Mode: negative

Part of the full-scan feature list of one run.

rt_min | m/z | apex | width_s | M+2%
6.51 | 791.275 | 2.6e1 | 10 | -
6.53 | 789.264 | 1.7e2 | 8 | -
6.60 | 102.946 | 2.1e1 | 15 | -
6.61 | 146.901 | 3.6e1 | 35 | -
6.68 | 156.895 | 4.2e1 | 8 | -
6.68 | 158.895 | 3.4e1 | 30 | -
6.68 | 340.860 | 1.8e1 | 10 | -
6.70 | 146.904 | 3.0e1 | 8 | -
6.70 | 496.727 | 1.7e1 | 6 | -
6.72 | 161.897 | 3.1e1 | 7 | -
6.73 | 444.138 | 2.3e1 | 4 | -
6.73 | 146.942 | 2.0e1 | 21 | -
6.75 | 789.262 | 4.3e1 | 6 | -
6.75 | 144.898 | 2.3e1 | 13 | -
6.80 | 140.902 | 2.1e1 | 14 | -
6.84 | 162.895 | 8.2e1 | 368 | -
6.84 | 479.252 | 4.8e1 | 13 | -
6.84 | 161.895 | 3.1e1 | 4 | -
6.94 | 148.905 | 1.9e1 | 10 | -
7.01 | 304.782 | 1.7e1 | 7 | -
7.07 | 115.922 | 3.3e1 | 48 | -
7.11 | 164.897 | 3.5e1 | 6 | -
7.18 | 137.012 | 2.7e1 | 17 | -
7.19 | 161.896 | 3.5e1 | 45 | -
7.23 | 302.793 | 1.8e1 | 8 | -
7.24 | 102.948 | 2.1e1 | 6 | -
7.33 | 146.934 | 2.3e1 | 19 | -
7.40 | 140.903 | 1.9e1 | 6 | -
7.55 | 164.898 | 3.5e1 | 52 | -
7.55 | 144.897 | 3.1e1 | 48 | -
7.65 | 146.901 | 3.7e1 | 61 | -
7.65 | 161.894 | 3.2e1 | 10 | -
7.75 | 146.939 | 1.9e1 | 10 | -
7.79 | 102.951 | 2.3e1 | 19 | -
7.82 | 156.897 | 4.4e1 | 123 | -
7.86 | 142.898 | 1.8e1 | 24 | -
7.91 | 164.900 | 3.1e1 | 10 | -
7.91 | 140.901 | 2.3e1 | 24 | -
7.98 | 158.896 | 3.0e1 | 62 | -
8.09 | 565.117 | 2.1e1 | 6 | -
8.15 | 159.897 | 4.1e1 | 29 | -
8.15 | 161.896 | 3.3e1 | 63 | -
8.16 | 144.899 | 2.4e1 | 61 | -
8.18 | 115.922 | 3.1e1 | 58 | -
8.20 | 146.900 | 2.9e1 | 29 | -
8.28 | 102.952 | 1.9e1 | 20 | -
8.30 | 145.900 | 1.7e1 | 5 | -
8.33 | 164.896 | 3.5e1 | 28 | -
8.37 | 137.012 | 1.7e1 | 4 | -
8.45 | 270.869 | 2.0e1 | 13 | -
8.47 | 146.903 | 2.8e1 | 13 | -
8.54 | 137.011 | 1.9e1 | 7 | -
8.54 | 146.939 | 1.8e1 | 9 | -
8.54 | 102.946 | 1.7e1 | 5 | -
8.57 | 100.935 | 2.0e1 | 13 | -
8.67 | 164.899 | 3.1e1 | 24 | -
8.77 | 144.896 | 2.0e1 | 14 | -
8.84 | 100.934 | 1.7e1 | 20 | -
8.98 | 160.894 | 4.2e1 | 44 | -
9.00 | 159.896 | 4.0e1 | 52 | -
9.03 | 158.894 | 2.2e1 | 28 | -
9.03 | 429.812 | 1.7e1 | 8 | -
9.10 | 344.864 | 1.7e1 | 32 | -
9.11 | 530.089 | 2.4e1 | 16 | -
9.15 | 143.901 | 1.8e1 | 44 | -
9.17 | 164.897 | 2.7e1 | 19 | -
9.22 | 162.897 | 5.9e1 | 11 | -
9.30 | 161.897 | 2.8e1 | 44 | -
9.37 | 146.900 | 2.7e1 | 27 | -
9.37 | 102.943 | 2.0e1 | 15 | -
9.39 | 144.897 | 1.8e1 | 10 | -
9.39 | 146.939 | 1.8e1 | 11 | -
9.46 | 160.896 | 3.8e1 | 60 | -
9.64 | 368.981 | 3.9e1 | 18 | -
9.86 | 161.894 | 2.9e1 | 20 | -
9.90 | 156.897 | 2.9e1 | 51 | -
9.90 | 100.932 | 1.7e1 | 10 | -
9.97 | 162.895 | 5.5e1 | 48 | -
9.98 | 100.934 | 2.1e1 | 35 | -
10.02 | 144.901 | 1.8e1 | 16 | -
10.02 | 117.929 | 1.8e1 | 43 | -
10.05 | 344.866 | 2.1e1 | 10 | -
10.12 | 158.895 | 2.5e1 | 45 | -
10.20 | 160.893 | 3.4e1 | 21 | -
10.22 | 143.900 | 1.8e1 | 13 | -
10.25 | 146.902 | 2.6e1 | 7 | -
10.29 | 174.869 | 2.2e1 | 11 | -
10.36 | 137.011 | 1.7e1 | 39 | -
10.48 | 146.899 | 2.4e1 | 8 | -
10.54 | 164.898 | 1.8e1 | 7 | -
10.56 | 159.896 | 2.5e1 | 9 | -
10.61 | 160.895 | 3.4e1 | 84 | -
10.61 | 562.319 | 2.2e1 | 10 | -
10.65 | 161.894 | 2.2e1 | 11 | -
10.70 | 159.897 | 3.1e1 | 26 | -
10.73 | 340.865 | 1.8e1 | 8 | -
10.73 | 174.863 | 1.6e1 | 11 | -
10.78 | 102.937 | 1.7e1 | 14 | -
10.80 | 156.896 | 2.4e1 | 15 | -
10.83 | 162.895 | 4.5e1 | 34 | -
